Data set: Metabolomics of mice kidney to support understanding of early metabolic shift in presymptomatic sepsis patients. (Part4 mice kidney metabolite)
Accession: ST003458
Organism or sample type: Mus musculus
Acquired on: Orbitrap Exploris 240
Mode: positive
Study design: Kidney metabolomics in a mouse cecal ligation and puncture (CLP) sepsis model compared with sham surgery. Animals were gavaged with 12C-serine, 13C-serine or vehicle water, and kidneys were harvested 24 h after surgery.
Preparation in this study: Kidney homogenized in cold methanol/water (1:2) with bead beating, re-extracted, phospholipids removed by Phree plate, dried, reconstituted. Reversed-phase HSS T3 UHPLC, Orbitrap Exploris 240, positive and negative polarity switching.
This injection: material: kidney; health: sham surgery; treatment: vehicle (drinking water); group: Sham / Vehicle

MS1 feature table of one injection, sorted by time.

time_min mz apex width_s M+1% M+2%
0.18 80.049 3.3e5 26 - -
0.20 117.959 1.1e6 5 - -
0.20 431.819 3.3e5 38 - -
0.21 173.029 2.5e5 23 - -
0.25 159.013 7.6e5 33 - -
0.26 79.956 5.1e5 14 - -
0.26 81.954 2.4e5 14 - -
0.26 88.968 1.8e5 10 - -
0.27 150.969 1.0e6 12 2 2
0.27 89.964 6.1e5 19 - -
0.27 191.972 4.1e5 44 - -
0.27 264.873 4.1e5 13 7 8
0.27 135.969 3.9e5 53 - -
0.27 104.963 3.6e5 14 - -
0.27 263.889 3.4e5 14 6 16
0.27 73.969 3.3e5 42 - -
0.27 96.982 2.0e5 22 - -
0.27 282.883 1.6e5 11 - -
0.36 400.801 1.9e5 44 18 -
0.47 117.959 1.4e6 3 - -
0.56 117.959 1.4e6 5 - -
0.61 89.964 6.2e5 10 - -
0.62 462.825 2.1e5 49 - -
0.75 172.992 1.7e5 50 - -
0.78 89.964 6.3e5 8 3 -
0.87 89.964 6.9e5 6 - -
0.88 117.959 1.5e6 9 - -
0.88 176.972 1.8e5 51 - -
0.92 305.148 7.9e5 3 10 38
0.92 265.145 6.5e5 3 11 39
0.92 303.148 5.7e5 3 12 -
0.92 204.220 3.8e5 3 10 -
0.92 112.112 3.6e5 5 7 -
0.92 297.115 1.7e5 3 - -
0.93 293.119 5.2e5 3 11 55
0.96 248.090 1.7e5 4 - -
0.96 208.087 1.6e5 4 - -
0.96 75.092 1.4e5 4 - -
1.00 278.207 1.6e5 4 12 -
1.01 123.055 1.8e5 45 - -
1.02 86.993 1.5e6 3 12 13
1.02 105.003 1.2e6 3 12 14
1.02 101.008 1.2e6 3 14 13
1.02 218.984 8.5e5 3 26 29
1.02 216.951 8.4e5 3 13 14
1.02 132.998 8.2e5 3 2 22
1.02 130.965 6.6e5 3 - -
1.02 234.961 4.8e5 3 12 14
1.02 102.970 4.8e5 3 - -
1.02 148.976 4.2e5 4 - -
1.02 114.988 3.4e5 3 13 88
1.02 232.999 3.4e5 3 - -
1.02 68.982 3.1e5 3 - -
1.02 151.009 2.6e5 3 16 15
1.02 120.020 2.5e5 3 - -
1.02 232.923 2.5e5 3 17 16
1.02 248.901 2.5e5 5 - -
1.02 147.014 2.2e5 3 - -
1.02 137.029 2.2e5 3 - -
1.02 86.009 2.0e5 3 - -
1.02 232.928 1.7e5 2 - -
1.02 200.973 1.7e5 3 - -
1.02 249.949 1.6e5 3 20 33
1.03 89.107 2.7e5 3 - -
1.03 103.123 1.4e5 3 - -
1.05 627.201 1.8e5 3 - -
1.07 116.071 6.2e5 3 - -
1.07 133.097 5.7e5 3 - -
1.07 155.079 3.1e5 2 - -
1.07 115.087 2.2e5 3 - -
1.07 163.108 2.2e5 4 - -
1.08 298.187 7.0e5 3 - -
1.08 304.894 3.5e5 2 - -
1.08 84.081 3.3e5 5 - -
1.08 236.907 2.1e5 2 - -
1.09 394.874 1.7e6 3 - -
1.09 142.948 1.6e6 3 - -
1.09 158.922 1.0e6 3 - -
1.09 185.069 8.5e5 3 - -
1.09 198.876 8.0e5 2 - -
1.09 120.966 7.8e5 3 - -
1.09 300.863 6.2e5 2 - -
1.09 278.881 5.4e5 3 - -
1.09 316.837 5.1e5 2 - -
1.09 182.902 4.9e5 2 - -
1.09 294.855 4.0e5 3 - -
1.09 320.868 3.9e5 3 - -
1.09 262.907 3.7e5 2 - -
1.09 209.049 2.9e5 3 - -
1.09 336.842 2.4e5 3 - -
1.09 156.042 2.1e5 3 - -
1.09 332.811 1.9e5 3 - -
1.09 124.937 1.4e5 2 - -
1.10 114.893 1.5e6 2 - -
1.10 174.896 9.1e5 3 - -
1.10 84.911 3.1e5 3 - -
1.10 176.894 1.4e5 3 - -
1.11 96.922 1.4e6 3 - -
1.11 80.948 9.8e5 3 - -
1.11 221.025 8.7e5 2 - -
1.11 177.123 2.1e5 3 - -
1.12 285.121 1.4e6 3 - -
1.12 88.039 1.1e6 2 - -
1.12 263.013 6.4e5 3 - -
1.12 278.987 4.8e5 3 - -
1.12 98.984 3.9e5 4 - -
1.12 265.133 3.8e5 3 - -
1.12 195.003 2.9e5 3 - -
1.12 347.122 1.9e5 2 - -
1.12 146.081 1.7e5 4 - -
1.12 434.095 1.7e5 2 - -
1.13 185.960 1.5e6 3 - -
1.13 169.986 1.4e6 3 - -
1.13 163.978 9.8e5 3 - -
1.13 116.034 6.7e5 3 - -
1.13 201.934 6.6e5 3 - -
1.13 178.059 6.4e5 3 - -
1.13 217.032 4.8e5 3 - -
1.13 173.021 4.6e5 4 - -
1.13 161.128 4.5e5 3 - -
1.13 326.108 4.1e5 3 - -
1.13 256.129 3.5e5 3 - -
1.13 194.033 3.2e5 2 - -
1.13 87.055 2.8e5 3 - -
1.13 212.077 2.7e5 3 - -
1.13 213.098 2.5e5 3 - -
1.13 295.001 2.3e5 2 - -
1.13 181.071 1.9e5 3 - -
1.13 150.000 1.8e5 2 - -
1.14 133.061 1.3e6 4 4 -
1.14 310.113 5.2e5 5 - -
1.14 398.033 5.0e5 3 - -
1.14 157.074 4.4e5 3 - -
1.14 95.060 3.9e5 3 - -
1.14 196.968 3.5e5 3 - -
1.14 74.024 3.4e5 3 - -
1.14 523.048 3.2e5 2 - -
1.14 83.060 3.1e5 3 - -
1.14 376.052 2.2e5 2 - -
1.14 501.066 2.1e5 2 - -
1.14 127.021 2.0e5 3 - -
1.14 539.022 1.6e5 2 - -
1.14 111.068 1.6e5 3 - -
1.14 265.140 1.4e5 3 - -
1.15 108.011 8.6e5 3 - -
1.15 262.140 3.0e5 4 - -
1.15 373.068 2.7e5 3 - -
1.15 282.155 2.5e5 3 - -
1.15 238.119 2.1e5 4 - -
1.15 375.066 1.5e5 3 - -
1.17 272.089 1.7e6 3 9 -
1.17 218.150 7.9e5 6 9 -
1.17 297.105 7.3e5 3 - -
1.17 290.100 2.9e5 3 - -
1.17 249.145 2.8e5 4 - -
1.17 215.070 2.6e5 3 - -
1.17 233.150 1.8e5 3 - -
1.17 216.063 1.4e5 3 - -
1.18 243.109 1.3e6 3 10 -
1.18 219.134 1.2e6 3 - -
1.18 279.155 1.0e6 3 10 -
1.18 118.086 6.9e5 6 - -
1.18 189.980 5.7e5 3 - -
1.18 91.058 5.2e5 3 - -
1.18 248.161 4.9e5 3 - -
1.18 90.057 3.0e5 3 - -
1.18 291.155 1.5e5 5 - -
1.19 262.151 5.9e5 3 - -
1.19 276.155 4.0e5 5 - -
1.19 148.097 2.0e5 2 - -
1.19 221.077 1.7e5 5 - -
1.19 133.049 1.6e5 3 - -
1.19 115.039 1.5e5 5 - -
1.19 179.055 1.5e5 3 - -
1.20 227.114 1.4e6 3 10 -
1.20 177.087 6.5e5 3 - -
1.20 132.065 6.4e5 3 - -
1.20 203.139 4.0e5 3 - -
1.20 176.092 3.2e5 5 - -
1.20 236.113 2.3e5 5 - -
1.20 257.124 2.1e5 3 - -
1.21 203.175 1.3e6 3 - -
1.21 116.071 1.1e6 3 - -
1.21 158.092 9.9e5 3 - -
1.21 176.116 8.5e5 3 - -
1.21 237.181 6.3e5 3 - -
1.21 275.173 5.6e5 2 - -
1.21 119.118 2.4e5 3 - -
1.21 204.098 1.9e5 3 - -
1.21 219.990 1.4e5 3 - -
1.22 210.134 3.5e5 4 - -
1.22 280.995 1.7e5 4 - -
1.22 163.112 1.6e5 4 - -
1.22 135.081 1.5e5 3 - -
1.22 208.118 1.5e5 4 - -
1.23 264.108 1.4e6 3 - -
1.23 76.076 9.5e5 3 - -
1.23 180.087 7.2e5 4 - -
1.23 247.985 7.0e5 3 - -
1.23 349.033 5.6e5 3 - -
1.23 153.092 5.3e5 3 - -
1.23 134.118 4.1e5 3 - -
1.23 109.076 4.0e5 3 - -
1.23 140.143 3.1e5 3 - -
1.23 171.090 3.1e5 3 - -
1.23 229.975 2.7e5 3 - -
1.23 282.118 2.5e5 3 - -
1.23 145.050 2.1e5 5 - -
1.23 239.150 2.1e5 3 - -
1.24 183.086 1.3e6 3 - -
1.24 232.140 2.3e5 5 - -
1.24 163.060 1.8e5 5 - -
1.25 205.068 1.5e6 3 - -
1.25 335.193 1.2e6 3 - -
1.25 262.151 7.7e5 3 - -
1.25 129.055 4.0e5 3 - -
1.25 69.033 3.3e5 6 - -
1.25 234.108 3.2e5 3 - -
1.26 141.999 1.0e6 3 - -
1.26 160.964 5.4e5 3 - -
1.26 389.132 3.4e5 5 - -
1.26 122.027 2.1e5 3 - -
1.29 222.183 3.1e5 3 - -
1.29 90.091 2.6e5 5 - -
1.29 240.054 2.6e5 5 - -
1.29 258.064 2.5e5 4 - -
1.29 205.082 2.0e5 4 - -
1.29 134.961 1.7e5 20 - -
1.30 244.129 2.6e5 4 - -
1.31 73.969 3.1e5 13 - -
1.31 119.083 3.1e5 4 - -
1.32 244.079 6.6e5 3 - -
1.32 237.181 5.2e5 3 - -
1.32 250.985 4.8e5 3 - -
1.32 241.130 2.3e5 3 - -
1.32 254.069 1.7e5 3 - -
1.33 315.168 1.1e6 3 - -
1.33 190.107 1.0e6 5 - -
1.33 133.050 8.1e5 4 - -
1.33 194.102 8.0e5 3 - -
1.33 176.092 6.9e5 3 - -
1.33 259.086 4.3e5 3 - -
1.33 132.066 3.8e5 4 - -
1.33 260.053 3.8e5 3 - -
1.33 159.076 2.8e5 4 - -
1.33 391.009 2.7e5 3 - -
1.33 115.039 2.7e5 3 - -
1.33 73.028 2.3e5 3 - -
1.33 262.103 2.0e5 5 - -
1.33 176.103 1.9e5 3 - -
1.34 218.113 1.6e6 3 - -
1.34 204.087 1.2e6 3 - -
1.34 150.076 1.1e6 4 - -
1.34 224.993 1.1e6 2 - -
1.34 166.053 9.5e5 3 - -
1.34 139.015 9.5e5 3 - -
1.34 147.076 9.3e5 2 - -
1.34 86.096 8.7e5 3 - -
1.34 177.087 7.8e5 2 - -
1.34 852.963 5.8e5 2 - -
1.34 199.086 4.9e5 3 - -
1.34 186.076 4.5e5 3 - -
1.34 624.067 4.3e5 3 - -
1.34 169.026 4.2e5 3 - -
1.34 634.996 4.2e5 2 - -
1.34 222.097 3.5e5 3 - -
1.34 220.071 2.8e5 3 - -
1.34 290.135 2.6e5 3 - -
1.34 192.123 1.6e5 3 - -
1.34 138.055 1.5e5 3 - -
1.34 158.081 1.5e5 3 - -
1.34 428.986 1.5e5 3 - -
1.35 290.100 9.0e5 2 - -
1.35 426.985 8.8e5 3 - -
1.35 286.961 7.5e5 3 - -
1.35 285.954 2.7e5 3 - -
1.36 170.092 1.4e6 3 - -
1.36 303.178 1.1e6 3 - -
1.38 69.033 8.5e5 3 - -
1.38 276.167 3.9e5 4 - -
1.38 302.135 3.1e5 3 - -
1.38 204.098 1.7e5 2 - -
1.39 291.130 9.1e5 3 - -
1.39 288.248 8.5e5 3 - -
1.40 69.137 1.2e6 3 - -
1.40 341.331 1.2e6 3 - -
1.40 172.166 1.0e6 3 - -
1.40 203.086 8.1e5 5 - -
1.40 111.148 6.1e5 3 - -
1.40 191.103 2.9e5 4 - -
1.40 115.963 1.5e5 9 - -
1.41 85.028 1.7e6 4 - -
1.41 163.110 1.2e6 4 - -
1.41 279.191 9.2e5 3 - -
1.41 104.042 4.5e5 3 - -
1.41 184.094 2.6e5 3 - -
1.41 80.049 2.4e5 23 - -
1.42 129.066 3.5e5 2 - -
1.42 119.959 1.6e5 58 - -
1.43 69.045 5.8e5 5 - -
1.43 247.042 4.4e5 2 - -
1.44 76.076 3.3e5 2 - -
1.44 235.092 2.9e5 3 - -
1.45 117.959 1.3e6 16 3 -
1.45 114.091 6.4e5 3 - -
1.45 73.969 3.8e5 12 - -
1.45 132.102 3.5e5 9 - -
1.45 233.149 2.1e5 3 - -
1.46 337.161 1.5e6 3 15 -
1.46 304.162 1.2e6 3 12 -
1.46 204.087 1.0e6 5 - -
1.46 222.097 5.6e5 4 - -
1.46 186.076 4.8e5 6 - -
1.46 260.053 2.9e5 5 - -
1.46 205.082 2.2e5 3 - -
1.46 118.943 1.7e5 18 - -
1.48 215.995 1.2e6 3 - -
1.48 399.108 8.3e5 2 - -
1.48 285.053 8.1e5 3 - -
1.48 161.092 6.6e5 3 - -
1.48 138.052 6.6e5 2 - -
1.48 231.134 4.2e5 3 - -
1.48 422.098 3.5e5 2 - -
1.48 162.076 2.8e5 3 - -
1.48 144.065 1.9e5 4 - -
1.48 465.169 1.7e5 3 - -
1.49 137.071 1.6e6 3 8 -
1.50 244.079 9.6e5 5 8 -
1.50 120.066 4.7e5 3 - -
1.51 168.087 1.7e6 3 - -
1.51 150.076 9.3e5 3 - -
1.51 133.050 3.5e5 3 - -
1.51 132.065 3.5e5 2 - -
1.51 250.985 2.2e5 3 - -
1.51 115.039 1.7e5 3 - -
1.51 73.028 1.4e5 3 - -
1.52 133.080 1.5e6 2 - -
1.52 176.128 1.1e6 3 - -
1.52 294.118 1.9e5 4 - -
1.53 114.066 4.2e5 3 - -
1.55 289.151 5.8e5 3 12 -
1.55 147.076 5.6e5 3 - -
1.55 115.070 5.5e5 2 - -
1.55 273.119 3.2e5 3 - -
1.55 192.123 2.2e5 3 - -
1.56 259.140 1.5e6 2 - -
1.56 246.181 1.5e6 2 - -
1.56 134.027 1.0e6 2 - -
1.56 201.087 8.8e5 3 - -
1.56 133.074 7.8e5 3 - -
1.56 191.103 7.1e5 2 - -
1.56 145.105 6.4e5 2 - -
1.56 190.119 5.8e5 2 - -
1.56 347.229 5.7e5 2 - -
1.56 162.956 5.4e5 3 - -
1.56 100.076 4.0e5 3 - -
1.56 204.123 3.9e5 3 - -
1.56 148.060 3.9e5 3 - -
1.56 130.086 3.7e5 3 - -
1.56 263.087 3.6e5 2 - -
1.56 87.044 3.5e5 3 - -
1.56 296.134 3.4e5 5 - -
1.56 73.969 3.0e5 13 - -
1.56 173.092 3.0e5 4 - -
1.56 88.022 2.8e5 3 - -
1.56 80.049 2.8e5 3 - -
1.56 186.112 2.6e5 3 - -
1.56 244.166 2.4e5 2 - -
1.56 163.940 2.3e5 3 - -
1.56 187.108 2.3e5 3 - -
1.56 305.146 2.3e5 2 - -
1.56 102.055 2.3e5 3 - -
1.56 276.119 2.1e5 3 - -
1.56 172.097 2.1e5 4 - -
1.56 249.156 2.0e5 3 - -
1.56 404.225 2.0e5 2 - -
1.56 252.144 2.0e5 2 - -
1.56 218.114 2.0e5 3 - -
1.56 205.082 1.9e5 3 - -
1.56 232.001 1.8e5 3 - -
1.56 188.128 1.6e5 3 - -
1.56 205.118 1.6e5 3 - -
1.56 161.092 1.6e5 3 - -
1.57 249.108 4.0e5 3 - -
1.57 172.992 1.6e5 29 - -
1.59 255.145 1.3e6 3 13 -
1.59 152.071 1.2e6 4 7 -
1.59 102.091 7.8e5 4 - -
1.59 210.061 2.5e5 3 - -
1.59 244.129 2.2e5 3 - -
1.60 225.123 1.1e6 3 10 -
1.60 222.112 1.0e6 15 - -
1.60 291.155 1.6e5 5 - -
1.62 186.106 1.4e6 3 - -
1.62 521.106 1.8e5 2 - -
1.62 361.165 1.7e5 3 - -
1.62 226.119 1.5e5 3 - -
1.63 247.140 1.0e6 3 9 -
1.63 277.103 2.9e5 3 - -
1.63 260.124 2.7e5 3 - -
